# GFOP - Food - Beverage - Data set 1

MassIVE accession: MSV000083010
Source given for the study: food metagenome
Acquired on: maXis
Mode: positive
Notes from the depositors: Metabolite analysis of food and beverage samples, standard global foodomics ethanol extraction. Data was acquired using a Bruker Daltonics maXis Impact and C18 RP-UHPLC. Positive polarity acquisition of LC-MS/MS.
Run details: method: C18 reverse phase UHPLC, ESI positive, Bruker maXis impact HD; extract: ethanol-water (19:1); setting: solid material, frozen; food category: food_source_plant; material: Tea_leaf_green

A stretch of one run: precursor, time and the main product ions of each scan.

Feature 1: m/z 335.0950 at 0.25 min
203.051 ... 1204, 335.094 ... 10000

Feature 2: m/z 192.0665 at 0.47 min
81.035 ... 425, 83.063 ... 1018, 94.070 ... 425, 110.072 ... 2654, 123.045 ... 797, 136.041 ... 442, 136.077 ... 431, 138.065 ... 10000, 139.070 ... 598, 162.091 ... 587, 192.066 ... 1880

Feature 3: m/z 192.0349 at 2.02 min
110.070 ... 1158, 116.966 ... 385, 123.044 ... 1556, 135.045 ... 634, 138.066 ... 10000

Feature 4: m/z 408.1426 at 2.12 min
140.069 ... 699, 144.037 ... 435, 153.044 ... 523, 166.046 ... 812, 175.051 ... 1310, 194.081 ... 889, 195.087 ... 1608, 201.073 ... 699, 204.061 ... 1599, 210.078 ... 629, 217.069 ... 8047, 223.069 ... 903, 232.072 ... 7549, 235.081 ... 2520, 241.077 ... 10000, 273.052 ... 620, 287.066 ... 1058, 320.106 ... 3120

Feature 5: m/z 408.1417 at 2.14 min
144.037 ... 818, 153.045 ... 526, 166.045 ... 1242, 175.052 ... 1102, 194.081 ... 984, 195.088 ... 1537, 204.064 ... 1870, 210.079 ... 593, 217.070 ... 7944, 218.074 ... 509, 223.066 ... 1053, 232.073 ... 8750, 235.081 ... 2275, 241.077 ... 10000, 269.057 ... 656, 273.052 ... 609, 287.063 ... 1003, 320.108 ... 2510

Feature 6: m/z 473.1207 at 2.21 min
84.960 ... 4739, 102.971 ... 1803, 120.981 ... 447, 195.087 ... 1477, 232.076 ... 468, 269.052 ... 773, 279.039 ... 1146, 283.057 ... 489, 297.051 ... 5854, 298.058 ... 878, 315.061 ... 10000, 316.067 ... 1051, 320.103 ... 426

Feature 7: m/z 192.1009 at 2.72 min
83.062 ... 377, 107.052 ... 500, 109.039 ... 461, 110.071 ... 2174, 111.054 ... 324, 123.041 ... 817, 134.059 ... 428, 135.047 ... 432, 138.067 ... 10000, 139.070 ... 304, 150.091 ... 773, 180.067 ... 381, 192.103 ... 2098

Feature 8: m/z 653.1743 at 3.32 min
138.065 ... 316, 139.040 ... 1670, 163.041 ... 350, 195.087 ... 10000, 196.090 ... 1144, 289.069 ... 338

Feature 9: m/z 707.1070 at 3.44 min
139.039 ... 10000, 140.043 ... 1155, 163.039 ... 1102, 205.049 ... 1368, 208.978 ... 437, 244.997 ... 516, 289.070 ... 4355, 290.081 ... 495, 327.015 ... 782, 345.030 ... 1731, 361.028 ... 527, 363.044 ... 2300, 364.040 ... 554, 381.046 ... 522, 497.040 ... 1326, 515.044 ... 1592, 533.061 ... 932, 685.073 ... 1278

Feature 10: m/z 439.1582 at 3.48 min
139.039 ... 979, 272.089 ... 1283, 437.238 ... 1510, 439.158 ... 10000

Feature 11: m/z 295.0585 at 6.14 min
149.024 ... 478, 177.018 ... 1449, 295.060 ... 10000

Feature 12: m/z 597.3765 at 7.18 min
477.329 ... 266, 478.334 ... 154, 507.338 ... 141, 537.355 ... 4526, 538.359 ... 1570, 539.356 ... 179, 540.363 ... 148, 597.375 ... 10000

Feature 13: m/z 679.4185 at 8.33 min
184.074 ... 1276, 437.336 ... 765, 619.399 ... 2749, 620.399 ... 1689, 676.445 ... 524, 677.410 ... 506, 679.415 ... 10000

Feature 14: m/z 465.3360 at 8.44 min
465.334 ... 10000

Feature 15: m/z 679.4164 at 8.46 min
184.075 ... 799, 201.169 ... 303, 353.265 ... 943, 419.335 ... 659, 437.344 ... 725, 455.352 ... 370, 519.342 ... 410, 537.362 ... 433, 619.396 ... 2396, 620.400 ... 961, 621.419 ... 455, 676.441 ... 363, 677.480 ... 2101, 679.419 ... 10000

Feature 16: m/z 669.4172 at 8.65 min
239.235 ... 579, 313.279 ... 558, 337.273 ... 988, 413.174 ... 1132, 497.310 ... 917, 498.310 ... 394, 573.494 ... 978, 575.504 ... 3813, 576.509 ... 476, 622.032 ... 3406, 669.421 ... 10000

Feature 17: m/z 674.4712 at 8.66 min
109.103 ... 767, 123.115 ... 622, 147.117 ... 946, 165.130 ... 609, 184.074 ... 760, 239.165 ... 2222, 239.239 ... 1316, 263.237 ... 919, 313.273 ... 5659, 314.275 ... 1733, 337.277 ... 595, 477.394 ... 674, 573.484 ... 1250, 574.492 ... 1111, 575.503 ... 10000, 576.509 ... 3188, 577.511 ... 1078, 672.421 ... 648

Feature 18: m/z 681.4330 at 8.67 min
184.072 ... 3198, 519.343 ... 748, 621.418 ... 2534, 622.413 ... 858, 678.476 ... 561, 679.419 ... 1348, 679.467 ... 1438, 681.434 ... 10000

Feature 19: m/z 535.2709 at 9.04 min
149.056 ... 933, 230.164 ... 2042, 231.174 ... 773, 248.172 ... 1035, 271.166 ... 893, 273.182 ... 1871, 331.190 ... 4919, 332.186 ... 779, 333.203 ... 2150, 349.201 ... 575, 507.272 ... 1262, 533.252 ... 1246, 535.271 ... 10000

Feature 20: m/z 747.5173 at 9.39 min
109.102 ... 463, 184.074 ... 3481, 247.250 ... 475, 265.253 ... 803, 311.256 ... 822, 337.272 ... 493, 339.291 ... 1181, 573.489 ... 621, 575.503 ... 10000, 576.505 ... 4644, 577.512 ... 1272, 603.541 ... 2338, 604.538 ... 1912, 605.550 ... 2781, 606.555 ... 974

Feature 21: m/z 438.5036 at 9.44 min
95.087 ... 194, 109.101 ... 270, 123.120 ... 148, 149.095 ... 399, 149.130 ... 236, 163.146 ... 203, 175.151 ... 200, 177.166 ... 272, 189.164 ... 155, 191.180 ... 347, 215.179 ... 163, 233.191 ... 348, 242.284 ... 151, 261.218 ... 148, 270.318 ... 195, 287.233 ... 467, 423.362 ... 391, 438.503 ... 10000

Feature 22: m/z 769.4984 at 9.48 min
184.073 ... 10000, 195.002 ... 2671, 575.503 ... 373, 597.486 ... 833, 598.496 ... 427, 627.525 ... 607, 769.497 ... 1185

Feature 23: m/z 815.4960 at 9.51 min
184.073 ... 10000, 185.077 ... 534, 259.206 ... 1182, 313.275 ... 1005, 333.244 ... 586, 813.685 ... 423

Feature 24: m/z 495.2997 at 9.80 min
494.567 ... 7715, 495.301 ... 10000, 495.567 ... 2318

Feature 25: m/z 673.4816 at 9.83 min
95.085 ... 385, 109.101 ... 608, 137.129 ... 390, 155.013 ... 789, 239.235 ... 897, 245.218 ... 350, 263.237 ... 679, 313.272 ... 961, 337.269 ... 316, 573.493 ... 1738, 574.491 ... 804, 575.503 ... 10000, 576.507 ... 4460, 577.511 ... 656

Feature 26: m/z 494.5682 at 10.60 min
187.036 ... 4739, 188.037 ... 603, 381.799 ... 495, 453.334 ... 1136, 454.334 ... 1091, 494.567 ... 10000

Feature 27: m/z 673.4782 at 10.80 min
81.071 ... 629, 95.087 ... 1294, 109.099 ... 793, 123.120 ... 671, 133.102 ... 757, 155.012 ... 1177, 161.132 ... 512, 239.240 ... 1171, 261.217 ... 1006, 263.237 ... 1074, 313.271 ... 1744, 573.484 ... 4509, 574.492 ... 1220, 575.503 ... 10000, 576.506 ... 4771, 577.502 ... 1116

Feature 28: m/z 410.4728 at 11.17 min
410.471 ... 10000

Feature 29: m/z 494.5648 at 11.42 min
336.799 ... 499, 381.802 ... 637, 492.552 ... 1193, 494.567 ... 10000

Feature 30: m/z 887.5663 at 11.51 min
503.252 ... 302, 531.236 ... 605, 532.240 ... 435, 548.247 ... 407, 549.251 ... 678, 550.256 ... 394, 559.231 ... 629, 591.261 ... 10000, 592.265 ... 4067, 593.268 ... 687, 608.262 ... 1161, 609.269 ... 4924, 610.274 ... 1758, 611.281 ... 305, 869.553 ... 1159, 870.562 ... 1029, 887.566 ... 3743

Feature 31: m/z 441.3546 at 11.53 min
115.967 ... 546, 438.505 ... 1486, 439.502 ... 847, 441.356 ... 10000

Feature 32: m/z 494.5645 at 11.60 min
426.797 ... 417, 492.557 ... 797, 494.565 ... 10000

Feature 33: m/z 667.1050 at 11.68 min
394.242 ... 607, 417.241 ... 600, 651.773 ... 935, 667.105 ... 10000

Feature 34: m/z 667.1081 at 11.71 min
651.426 ... 1014, 651.768 ... 585, 652.097 ... 628, 667.104 ... 10000

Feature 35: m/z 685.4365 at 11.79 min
685.435 ... 10000

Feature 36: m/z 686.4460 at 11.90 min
417.249 ... 415, 670.776 ... 407, 671.115 ... 1017, 671.446 ... 368, 683.432 ... 571, 686.449 ... 10000

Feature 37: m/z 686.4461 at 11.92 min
394.243 ... 427, 417.252 ... 495, 670.781 ... 411, 671.121 ... 411, 671.454 ... 822, 683.455 ... 448, 686.451 ... 10000

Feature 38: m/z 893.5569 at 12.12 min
539.243 ... 10000, 540.247 ... 3735, 541.246 ... 714, 583.231 ... 478, 614.252 ... 339, 615.260 ... 2903, 616.260 ... 1194, 893.556 ... 4375

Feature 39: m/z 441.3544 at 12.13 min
438.507 ... 960, 439.491 ... 547, 441.355 ... 10000

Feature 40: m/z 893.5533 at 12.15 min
539.242 ... 10000, 540.246 ... 4014, 541.246 ... 745, 583.234 ... 381, 614.247 ... 408, 615.256 ... 2686, 616.264 ... 1141, 893.555 ... 4092

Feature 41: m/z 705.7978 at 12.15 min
423.766 ... 560, 452.284 ... 493, 481.308 ... 790, 510.336 ... 476, 533.338 ... 459, 568.359 ... 678, 690.457 ... 645, 705.797 ... 10000

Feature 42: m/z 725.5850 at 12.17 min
317.209 ... 6069, 318.212 ... 1251, 685.439 ... 492, 705.462 ... 599, 725.585 ... 10000

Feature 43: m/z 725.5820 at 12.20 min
317.209 ... 6821, 318.211 ... 1023, 319.211 ... 206, 705.437 ... 232, 725.584 ... 10000

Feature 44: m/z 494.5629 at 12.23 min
492.549 ... 542, 494.563 ... 10000

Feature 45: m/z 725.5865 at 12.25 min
317.209 ... 6772, 318.211 ... 1370, 725.583 ... 10000

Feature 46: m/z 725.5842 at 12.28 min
317.208 ... 7568, 318.214 ... 1555, 685.434 ... 244, 725.585 ... 10000

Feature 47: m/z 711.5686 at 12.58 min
317.209 ... 5664, 318.213 ... 836, 711.568 ... 10000

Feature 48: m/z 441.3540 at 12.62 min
135.003 ... 553, 438.450 ... 608, 438.506 ... 2556, 439.501 ... 1327, 441.356 ... 10000

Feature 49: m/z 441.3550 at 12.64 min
135.003 ... 547, 438.502 ... 2773, 439.510 ... 1270, 441.356 ... 10000

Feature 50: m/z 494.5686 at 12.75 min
158.968 ... 632, 242.287 ... 555, 492.529 ... 410, 494.565 ... 10000

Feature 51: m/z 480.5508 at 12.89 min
480.549 ... 10000
